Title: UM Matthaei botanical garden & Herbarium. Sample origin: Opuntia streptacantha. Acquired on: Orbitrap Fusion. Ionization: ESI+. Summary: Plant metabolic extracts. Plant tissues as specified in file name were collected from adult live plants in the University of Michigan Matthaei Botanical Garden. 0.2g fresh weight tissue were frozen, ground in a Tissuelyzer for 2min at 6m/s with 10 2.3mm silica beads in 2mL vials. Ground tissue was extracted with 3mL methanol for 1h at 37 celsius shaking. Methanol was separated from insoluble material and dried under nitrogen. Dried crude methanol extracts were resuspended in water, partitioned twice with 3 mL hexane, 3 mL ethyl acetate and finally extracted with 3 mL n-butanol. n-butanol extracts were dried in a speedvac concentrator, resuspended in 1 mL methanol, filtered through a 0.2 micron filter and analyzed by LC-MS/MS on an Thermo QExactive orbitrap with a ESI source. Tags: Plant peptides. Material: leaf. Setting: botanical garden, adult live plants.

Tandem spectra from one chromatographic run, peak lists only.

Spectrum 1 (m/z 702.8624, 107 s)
peak(90.977, 7.6)
peak(158.964, 14.4)
peak(226.951, 100.0)
peak(294.938, 5.7)
peak(362.926, 20.0)
peak(430.914, 5.6)

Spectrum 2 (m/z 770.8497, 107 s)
peak(90.977, 7.0)
peak(158.964, 13.1)
peak(226.951, 100.0)
peak(294.939, 6.2)
peak(362.926, 26.2)
peak(430.914, 12.8)

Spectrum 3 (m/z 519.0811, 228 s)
peak(207.033, 22.6)
peak(235.027, 28.1)
peak(237.007, 24.7)
peak(253.038, 100.0)
peak(255.017, 67.0)
peak(271.049, 37.7)
peak(279.016, 34.5)
peak(295.050, 26.1)
peak(297.028, 59.0)
peak(315.038, 49.2)
peak(339.039, 41.5)
peak(397.061, 25.8)
peak(413.090, 35.4)
peak(457.081, 23.2)

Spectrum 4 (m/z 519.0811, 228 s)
peak(207.032, 25.0)
peak(235.028, 36.1)
peak(253.038, 100.0)
peak(255.017, 61.9)
peak(271.049, 32.4)
peak(279.017, 39.0)
peak(295.049, 25.0)
peak(297.027, 65.7)
peak(315.039, 55.8)
peak(339.038, 31.2)
peak(395.080, 30.8)
peak(397.058, 28.8)
peak(413.090, 34.4)
peak(439.071, 28.8)

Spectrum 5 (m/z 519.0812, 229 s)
peak(235.028, 22.6)
peak(253.038, 100.0)
peak(255.018, 48.7)
peak(271.049, 30.8)
peak(279.018, 33.4)
peak(295.048, 22.3)
peak(297.029, 53.5)
peak(315.039, 50.6)
peak(339.039, 25.6)
peak(395.081, 27.0)
peak(397.060, 30.0)
peak(413.090, 34.0)
peak(457.081, 19.6)
peak(459.058, 18.8)

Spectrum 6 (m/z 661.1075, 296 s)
peak(82.908, 9.2)
peak(334.279, 11.6)
peak(355.016, 10.3)
peak(373.022, 17.5)
peak(391.032, 100.0)
peak(409.045, 32.5)
peak(415.031, 9.0)
peak(429.041, 10.6)
peak(433.045, 23.4)
peak(499.054, 14.9)
peak(517.065, 74.2)
peak(535.073, 15.4)
peak(541.065, 55.1)
peak(559.077, 18.3)

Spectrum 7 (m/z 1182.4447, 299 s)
peak(191.070, 100.0)
peak(245.080, 2.5)
peak(319.118, 21.4)
peak(334.309, 4.1)
peak(337.128, 14.2)
peak(353.123, 4.6)

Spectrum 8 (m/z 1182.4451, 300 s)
peak(191.070, 100.0)
peak(245.080, 2.4)
peak(319.118, 22.2)
peak(334.288, 3.4)
peak(334.334, 3.1)
peak(337.128, 19.0)
peak(353.123, 5.6)
peak(422.306, 2.1)
peak(746.350, 3.1)

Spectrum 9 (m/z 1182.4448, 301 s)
peak(191.070, 100.0)
peak(319.117, 11.9)
peak(337.127, 14.1)
peak(353.123, 6.7)

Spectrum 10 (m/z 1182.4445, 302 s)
peak(151.075, 2.3)
peak(191.070, 100.0)
peak(301.106, 2.6)
peak(319.117, 19.1)
peak(335.113, 2.1)
peak(337.128, 21.0)
peak(353.122, 8.3)

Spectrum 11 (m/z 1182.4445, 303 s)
peak(151.075, 2.3)
peak(191.070, 100.0)
peak(245.078, 2.7)
peak(319.117, 21.8)
peak(334.288, 4.4)
peak(334.333, 4.7)
peak(335.110, 3.4)
peak(337.127, 23.9)
peak(353.122, 6.5)
peak(422.256, 2.9)
peak(670.486, 2.1)
peak(746.215, 3.5)

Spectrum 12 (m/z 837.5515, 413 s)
peak(261.221, 12.5)
peak(313.273, 100.0)
peak(314.276, 80.8)
peak(315.279, 16.9)
peak(334.403, 12.5)
peak(335.258, 32.3)
peak(336.262, 29.6)
peak(337.272, 38.4)
peak(338.276, 28.8)
peak(540.291, 11.6)
peak(574.492, 16.3)
peak(575.500, 17.5)
peak(576.506, 70.7)
peak(746.181, 12.8)

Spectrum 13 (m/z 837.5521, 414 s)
peak(239.236, 15.0)
peak(313.273, 100.0)
peak(314.277, 87.8)
peak(334.378, 16.2)
peak(335.258, 27.0)
peak(336.261, 37.9)
peak(337.272, 51.0)
peak(338.275, 35.8)
peak(540.290, 18.8)
peak(563.278, 12.0)
peak(574.491, 20.7)
peak(575.504, 22.2)
peak(576.505, 90.7)
peak(746.242, 12.2)

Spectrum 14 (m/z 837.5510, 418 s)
peak(261.223, 14.3)
peak(313.273, 100.0)
peak(314.277, 85.6)
peak(335.259, 24.6)
peak(336.260, 27.6)
peak(337.272, 47.5)
peak(338.277, 37.0)
peak(540.293, 10.6)
peak(564.284, 12.8)
peak(574.489, 20.4)
peak(575.503, 17.9)
peak(576.506, 79.4)
peak(611.460, 9.8)
peak(746.086, 15.1)

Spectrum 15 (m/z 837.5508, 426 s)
peak(239.236, 10.5)
peak(261.221, 11.7)
peak(313.273, 100.0)
peak(314.277, 89.6)
peak(315.280, 19.5)
peak(335.258, 29.1)
peak(336.261, 33.0)
peak(337.272, 39.6)
peak(338.276, 28.6)
peak(540.288, 11.6)
peak(564.284, 18.4)
peak(574.490, 18.5)
peak(575.499, 27.0)
peak(576.505, 71.0)

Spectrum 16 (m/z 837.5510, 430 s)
peak(261.220, 9.1)
peak(313.273, 100.0)
peak(314.277, 73.9)
peak(315.280, 11.5)
peak(335.258, 19.7)
peak(336.262, 21.4)
peak(337.272, 37.7)
peak(338.276, 28.4)
peak(564.283, 7.9)
peak(574.490, 11.9)
peak(575.500, 17.8)
peak(576.506, 59.9)
peak(577.506, 8.3)
peak(746.124, 7.5)

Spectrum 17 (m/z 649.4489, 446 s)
peak(59.050, 3.8)
peak(131.107, 4.4)
peak(177.088, 96.8)
peak(193.120, 34.0)
peak(207.099, 50.5)
peak(223.130, 100.0)
peak(251.125, 2.6)
peak(253.141, 62.0)
peak(269.172, 7.9)
peak(283.152, 4.6)
peak(299.182, 9.2)
peak(369.224, 4.0)

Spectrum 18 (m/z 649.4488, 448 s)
peak(59.050, 4.0)
peak(131.107, 5.5)
peak(177.088, 99.5)
peak(193.120, 39.6)
peak(207.099, 53.8)
peak(223.130, 100.0)
peak(251.124, 2.5)
peak(253.140, 60.5)
peak(269.172, 8.2)
peak(283.152, 4.0)
peak(297.166, 2.4)
peak(299.182, 7.1)
peak(369.225, 4.9)

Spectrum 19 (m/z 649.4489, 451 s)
peak(59.050, 3.4)
peak(131.107, 5.6)
peak(177.088, 96.1)
peak(193.119, 36.4)
peak(207.099, 54.5)
peak(223.130, 100.0)
peak(251.126, 2.5)
peak(253.140, 57.6)
peak(269.172, 7.2)
peak(283.151, 4.6)
peak(297.167, 2.2)
peak(299.183, 7.6)
peak(339.213, 2.6)
peak(369.224, 6.1)

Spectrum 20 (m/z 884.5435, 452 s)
peak(474.203, 3.4)
peak(517.223, 2.8)
peak(533.218, 18.1)
peak(534.225, 9.4)
peak(545.218, 33.2)
peak(546.223, 3.1)
peak(547.233, 10.3)
peak(562.256, 6.9)
peak(574.221, 3.7)
peak(605.239, 34.0)
peak(606.246, 28.3)
peak(607.254, 4.1)
peak(852.517, 7.0)
peak(884.543, 100.0)

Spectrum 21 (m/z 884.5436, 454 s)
peak(474.204, 3.1)
peak(517.223, 3.1)
peak(533.218, 17.8)
peak(534.224, 8.9)
peak(545.218, 33.1)
peak(546.222, 3.0)
peak(547.233, 8.9)
peak(562.256, 7.3)
peak(574.220, 4.3)
peak(605.239, 35.2)
peak(606.246, 27.0)
peak(607.254, 4.6)
peak(852.518, 7.1)
peak(884.543, 100.0)

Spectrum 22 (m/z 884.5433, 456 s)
peak(474.204, 3.1)
peak(517.222, 3.2)
peak(533.218, 16.5)
peak(534.225, 9.0)
peak(545.218, 33.3)
peak(546.223, 3.3)
peak(547.233, 9.4)
peak(562.257, 7.0)
peak(574.220, 4.5)
peak(605.239, 35.8)
peak(606.246, 27.2)
peak(607.253, 4.3)
peak(852.517, 6.8)
peak(884.543, 100.0)

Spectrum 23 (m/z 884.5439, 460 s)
peak(474.205, 3.4)
peak(517.223, 3.4)
peak(533.218, 17.8)
peak(534.225, 9.0)
peak(545.218, 33.3)
peak(546.224, 3.3)
peak(547.233, 10.5)
peak(562.257, 7.6)
peak(574.221, 4.1)
peak(605.239, 37.0)
peak(606.246, 28.1)
peak(607.254, 5.0)
peak(852.517, 7.5)
peak(884.543, 100.0)

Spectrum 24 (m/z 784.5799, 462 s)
peak(86.097, 2.5)
peak(89.060, 10.4)
peak(133.086, 7.3)
peak(177.112, 2.3)
peak(184.073, 100.0)
peak(185.077, 2.7)
peak(309.278, 56.5)
peak(784.580, 2.2)

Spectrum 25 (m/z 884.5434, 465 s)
peak(517.223, 2.9)
peak(530.231, 2.8)
peak(533.218, 17.5)
peak(534.225, 8.9)
peak(545.218, 33.2)
peak(546.222, 3.1)
peak(547.233, 11.3)
peak(562.257, 7.2)
peak(574.220, 4.2)
peak(605.239, 36.8)
peak(606.246, 27.3)
peak(607.254, 5.6)
peak(852.516, 7.0)
peak(884.543, 100.0)

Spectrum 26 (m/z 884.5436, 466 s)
peak(474.204, 3.2)
peak(517.223, 3.1)
peak(533.218, 17.1)
peak(534.225, 8.5)
peak(545.218, 31.7)
peak(546.222, 3.6)
peak(547.233, 10.6)
peak(562.257, 7.0)
peak(574.219, 4.0)
peak(605.239, 36.0)
peak(606.246, 28.6)
peak(607.254, 6.0)
peak(852.517, 7.2)
peak(884.543, 100.0)

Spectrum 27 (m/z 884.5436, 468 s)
peak(474.204, 3.6)
peak(530.230, 3.1)
peak(533.217, 18.5)
peak(534.225, 9.5)
peak(545.218, 35.6)
peak(546.223, 4.1)
peak(547.233, 12.9)
peak(562.257, 7.1)
peak(574.219, 4.8)
peak(605.239, 38.5)
peak(606.246, 29.8)
peak(607.254, 6.8)
peak(852.517, 6.6)
peak(884.543, 100.0)

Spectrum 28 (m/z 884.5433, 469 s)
peak(474.204, 3.4)
peak(517.222, 3.4)
peak(533.218, 17.5)
peak(534.225, 9.0)
peak(545.218, 34.4)
peak(546.223, 3.8)
peak(547.233, 12.3)
peak(562.257, 7.6)
peak(574.219, 4.6)
peak(605.239, 37.5)
peak(606.246, 29.1)
peak(607.254, 6.8)
peak(852.517, 7.1)
peak(884.543, 100.0)

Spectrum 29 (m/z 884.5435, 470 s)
peak(474.204, 3.2)
peak(517.224, 3.1)
peak(533.217, 17.4)
peak(534.224, 8.7)
peak(545.218, 32.5)
peak(546.223, 3.6)
peak(547.233, 11.8)
peak(562.256, 7.3)
peak(574.220, 4.2)
peak(605.239, 35.2)
peak(606.246, 28.3)
peak(607.254, 7.2)
peak(852.516, 7.2)
peak(884.543, 100.0)

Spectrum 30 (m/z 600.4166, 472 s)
peak(107.086, 84.4)
peak(109.101, 61.2)
peak(119.086, 72.7)
peak(121.101, 90.6)
peak(133.101, 68.5)
peak(145.101, 82.1)
peak(157.101, 89.6)
peak(159.117, 82.6)
peak(171.117, 82.6)
peak(185.132, 63.1)
peak(197.132, 66.8)
peak(221.154, 77.7)
peak(233.153, 58.0)
peak(255.174, 100.0)

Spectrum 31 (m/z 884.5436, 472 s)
peak(473.197, 3.0)
peak(530.229, 3.1)
peak(533.217, 17.6)
peak(534.225, 8.3)
peak(545.218, 34.6)
peak(546.222, 3.7)
peak(547.234, 11.2)
peak(562.257, 6.9)
peak(574.219, 4.3)
peak(605.239, 36.3)
peak(606.246, 30.5)
peak(607.254, 7.1)
peak(852.517, 7.4)
peak(884.543, 100.0)

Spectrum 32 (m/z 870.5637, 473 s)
peak(459.217, 3.1)
peak(460.225, 2.4)
peak(492.251, 2.8)
peak(519.238, 11.8)
peak(520.246, 8.3)
peak(531.238, 11.6)
peak(533.254, 6.6)
peak(548.278, 6.0)
peak(591.259, 12.1)
peak(592.267, 25.7)
peak(593.275, 6.3)
peak(594.278, 2.1)
peak(838.537, 3.1)
peak(870.563, 100.0)

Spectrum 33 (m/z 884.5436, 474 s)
peak(474.204, 3.5)
peak(530.231, 3.1)
peak(533.218, 17.6)
peak(534.225, 9.0)
peak(545.218, 34.7)
peak(546.223, 3.4)
peak(547.233, 12.2)
peak(562.257, 7.2)
peak(574.219, 4.4)
peak(605.239, 36.9)
peak(606.246, 29.5)
peak(607.255, 6.8)
peak(852.517, 7.2)
peak(884.543, 100.0)

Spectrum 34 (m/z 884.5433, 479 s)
peak(473.197, 2.9)
peak(474.204, 3.1)
peak(533.217, 16.9)
peak(534.224, 8.2)
peak(545.218, 32.5)
peak(546.223, 3.5)
peak(547.233, 10.7)
peak(562.257, 7.3)
peak(574.219, 4.2)
peak(605.239, 34.7)
peak(606.246, 29.5)
peak(607.254, 6.4)
peak(852.517, 7.0)
peak(884.543, 100.0)

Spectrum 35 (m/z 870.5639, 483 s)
peak(459.218, 3.2)
peak(460.225, 2.2)
peak(492.252, 2.5)
peak(519.239, 10.9)
peak(520.246, 8.0)
peak(531.239, 10.9)
peak(533.254, 7.5)
peak(548.278, 6.2)
peak(591.259, 11.2)
peak(592.267, 24.8)
peak(593.275, 8.4)
peak(594.280, 2.9)
peak(838.537, 3.1)
peak(870.563, 100.0)

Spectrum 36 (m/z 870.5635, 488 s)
peak(459.217, 3.5)
peak(460.225, 2.0)
peak(492.252, 2.8)
peak(519.238, 11.8)
peak(520.247, 7.7)
peak(531.239, 12.4)
peak(533.254, 7.7)
peak(548.278, 5.8)
peak(591.259, 11.3)
peak(592.267, 25.5)
peak(593.275, 8.1)
peak(594.279, 2.5)
peak(838.538, 2.8)
peak(870.563, 100.0)

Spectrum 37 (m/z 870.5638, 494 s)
peak(459.217, 2.9)
peak(460.225, 1.9)
peak(492.252, 2.4)
peak(519.238, 11.0)
peak(520.247, 7.2)
peak(531.239, 10.9)
peak(533.254, 7.4)
peak(548.277, 5.5)
peak(591.259, 11.0)
peak(592.267, 24.8)
peak(593.274, 7.9)
peak(594.279, 2.9)
peak(838.538, 2.9)
peak(870.563, 100.0)

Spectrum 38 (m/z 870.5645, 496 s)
peak(459.217, 3.1)
peak(460.225, 2.2)
peak(492.251, 2.3)
peak(519.239, 11.5)
peak(520.246, 8.2)
peak(531.239, 11.3)
peak(533.254, 8.3)
peak(548.278, 5.8)
peak(591.260, 10.4)
peak(592.267, 26.2)
peak(593.275, 9.2)
peak(594.279, 2.7)
peak(838.537, 3.3)
peak(870.563, 100.0)

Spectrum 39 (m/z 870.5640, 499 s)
peak(459.218, 3.4)
peak(460.225, 2.6)
peak(492.251, 2.6)
peak(519.238, 11.8)
peak(520.246, 8.4)
peak(531.239, 12.0)
peak(533.254, 7.2)
peak(548.278, 6.2)
peak(591.260, 11.4)
peak(592.267, 24.8)
peak(593.274, 7.8)
peak(594.278, 2.8)
peak(838.537, 3.3)
peak(870.563, 100.0)

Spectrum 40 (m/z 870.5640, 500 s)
peak(459.217, 2.9)
peak(460.225, 2.3)
peak(492.251, 2.7)
peak(519.238, 11.5)
peak(520.246, 8.4)
peak(531.239, 11.3)
peak(533.254, 7.0)
peak(548.277, 6.0)
peak(591.259, 10.8)
peak(592.267, 24.1)
peak(593.275, 7.6)
peak(594.278, 2.8)
peak(838.536, 3.0)
peak(870.563, 100.0)

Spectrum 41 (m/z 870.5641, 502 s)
peak(459.217, 2.7)
peak(460.224, 2.5)
peak(492.251, 2.7)
peak(519.239, 11.8)
peak(520.246, 8.3)
peak(531.239, 11.9)
peak(533.254, 7.5)
peak(548.277, 6.0)
peak(591.259, 11.0)
peak(592.267, 26.0)
peak(593.275, 7.5)
peak(594.279, 2.4)
peak(838.539, 2.9)
peak(870.563, 100.0)

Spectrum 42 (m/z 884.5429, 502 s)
peak(474.204, 3.4)
peak(517.222, 3.4)
peak(533.217, 18.1)
peak(534.224, 8.1)
peak(545.218, 34.1)
peak(546.223, 3.9)
peak(547.234, 11.9)
peak(562.257, 6.8)
peak(574.218, 4.3)
peak(605.239, 34.8)
peak(606.245, 30.6)
peak(607.255, 8.3)
peak(852.516, 7.3)
peak(884.543, 100.0)

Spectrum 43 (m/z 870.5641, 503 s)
peak(459.217, 2.7)
peak(460.226, 2.4)
peak(492.252, 2.8)
peak(519.239, 11.1)
peak(520.247, 8.5)
peak(531.239, 11.9)
peak(533.254, 6.4)
peak(548.278, 5.9)
peak(591.260, 10.7)
peak(592.267, 25.0)
peak(593.274, 6.4)
peak(594.279, 2.6)
peak(838.536, 3.0)
peak(870.564, 100.0)

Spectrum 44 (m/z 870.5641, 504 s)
peak(459.217, 2.8)
peak(460.225, 2.2)
peak(492.252, 2.5)
peak(519.238, 10.8)
peak(520.246, 7.7)
peak(531.239, 11.4)
peak(533.254, 7.3)
peak(548.278, 5.9)
peak(591.259, 9.9)
peak(592.267, 23.8)
peak(593.275, 6.9)
peak(594.277, 2.4)
peak(838.537, 2.8)
peak(870.563, 100.0)

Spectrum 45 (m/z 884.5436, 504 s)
peak(474.204, 3.9)
peak(530.230, 3.6)
peak(533.217, 18.5)
peak(534.224, 9.2)
peak(545.218, 35.6)
peak(546.223, 3.7)
peak(547.233, 12.2)
peak(562.257, 7.4)
peak(574.220, 4.8)
peak(605.239, 39.6)
peak(606.245, 31.2)
peak(607.255, 7.2)
peak(852.517, 7.6)
peak(884.543, 100.0)

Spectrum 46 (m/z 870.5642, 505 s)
peak(459.217, 3.3)
peak(460.226, 2.6)
peak(492.251, 2.3)
peak(519.239, 11.4)
peak(520.246, 8.5)
peak(531.239, 12.4)
peak(533.254, 6.7)
peak(548.278, 6.2)
peak(591.260, 11.3)
peak(592.267, 25.5)
peak(593.275, 6.3)
peak(594.278, 2.5)
peak(838.538, 2.8)
peak(870.563, 100.0)

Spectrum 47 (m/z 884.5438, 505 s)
peak(474.204, 3.3)
peak(517.223, 2.9)
peak(533.217, 16.7)
peak(534.224, 8.3)
peak(545.218, 32.7)
peak(546.223, 3.3)
peak(547.234, 10.7)
peak(562.257, 7.4)
peak(574.220, 4.3)
peak(605.239, 35.2)
peak(606.246, 27.9)
peak(607.254, 6.8)
peak(852.516, 6.7)
peak(884.543, 100.0)

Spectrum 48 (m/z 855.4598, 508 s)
peak(264.969, 10.2)
peak(282.979, 39.9)
peak(300.990, 17.9)
peak(305.995, 4.1)
peak(313.274, 12.4)
peak(317.179, 13.0)
peak(335.258, 15.1)
peak(341.021, 8.8)
peak(577.235, 95.6)
peak(595.244, 20.1)
peak(599.219, 83.5)
peak(617.228, 7.3)
peak(618.261, 8.0)
peak(855.459, 100.0)

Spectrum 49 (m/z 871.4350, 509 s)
peak(298.952, 7.7)
peak(313.273, 29.4)
peak(333.151, 38.5)
peak(335.258, 21.9)
peak(354.978, 8.4)
peak(372.988, 22.0)
peak(407.187, 9.1)
peak(533.254, 45.5)
peak(592.268, 37.5)
peak(593.277, 100.0)
peak(611.218, 42.2)
peak(615.192, 27.8)
peak(633.202, 28.5)
peak(871.435, 19.8)

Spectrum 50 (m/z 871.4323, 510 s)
peak(262.930, 10.8)
peak(298.952, 25.6)
peak(313.273, 74.6)
peak(333.151, 100.0)
peak(335.258, 46.4)
peak(354.978, 22.8)
peak(372.989, 50.8)
peak(407.188, 20.4)
peak(533.255, 24.5)
peak(592.266, 27.6)
peak(593.279, 54.0)
peak(611.219, 51.8)
peak(615.190, 31.3)
peak(633.202, 26.0)

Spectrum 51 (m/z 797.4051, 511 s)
peak(184.074, 5.5)
peak(226.940, 8.5)
peak(244.949, 3.7)
peak(282.966, 19.0)
peak(311.258, 3.8)
peak(313.273, 3.1)
peak(333.151, 100.0)
peak(335.258, 4.1)
peak(389.176, 6.2)
peak(445.146, 4.4)
peak(463.153, 13.2)
peak(469.143, 30.2)
peak(543.180, 5.7)
peak(571.472, 4.0)

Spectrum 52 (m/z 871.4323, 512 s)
peak(262.931, 10.2)
peak(298.951, 25.2)
peak(313.273, 64.6)
peak(333.151, 100.0)
peak(335.258, 48.5)
peak(336.967, 13.1)
peak(354.977, 19.6)
peak(372.989, 58.9)
peak(407.188, 23.3)
peak(533.256, 12.6)
peak(593.283, 21.0)
peak(611.219, 44.2)
peak(615.194, 25.2)
peak(633.203, 30.0)

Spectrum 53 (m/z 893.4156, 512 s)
peak(77.062, 6.0)
peak(120.899, 5.9)
peak(298.951, 11.6)
peak(333.151, 100.0)
peak(335.258, 62.5)
peak(354.977, 23.5)
peak(372.988, 28.8)
peak(403.356, 6.3)
peak(407.187, 19.8)
peak(615.190, 42.3)
peak(633.202, 29.3)

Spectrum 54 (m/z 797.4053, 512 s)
peak(115.025, 3.9)
peak(226.940, 15.7)
peak(244.950, 4.9)
peak(282.966, 18.7)
peak(311.259, 3.8)
peak(313.269, 5.6)
peak(327.164, 3.7)
peak(333.151, 100.0)
peak(389.178, 7.2)
peak(445.140, 7.5)
peak(463.157, 17.9)
peak(469.143, 32.5)
peak(543.179, 8.9)
peak(571.474, 8.2)

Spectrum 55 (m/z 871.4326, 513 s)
peak(262.930, 12.2)
peak(298.952, 21.0)
peak(313.273, 65.3)
peak(333.151, 100.0)
peak(335.258, 45.4)
peak(336.968, 11.3)
peak(354.977, 22.0)
peak(372.989, 57.1)
peak(407.187, 18.4)
peak(533.255, 11.1)
peak(593.284, 17.8)
peak(611.219, 51.1)
peak(615.193, 28.7)
peak(633.202, 29.8)

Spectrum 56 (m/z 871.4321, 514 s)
peak(198.969, 9.4)
peak(262.931, 10.9)
peak(298.951, 21.4)
peak(313.273, 66.1)
peak(333.151, 100.0)
peak(335.257, 50.1)
peak(336.967, 13.4)
peak(354.977, 19.5)
peak(372.987, 65.2)
peak(407.187, 24.9)
peak(593.277, 12.1)
peak(611.216, 47.9)
peak(615.192, 31.5)
peak(633.200, 32.9)

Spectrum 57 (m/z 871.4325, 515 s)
peak(198.969, 11.3)
peak(262.931, 9.1)
peak(298.952, 21.3)
peak(313.274, 73.7)
peak(333.150, 100.0)
peak(335.257, 41.5)
peak(336.967, 11.8)
peak(354.978, 19.2)
peak(372.988, 51.6)
peak(385.202, 11.2)
peak(407.187, 16.6)
peak(611.217, 48.6)
peak(615.188, 29.8)
peak(633.201, 30.9)
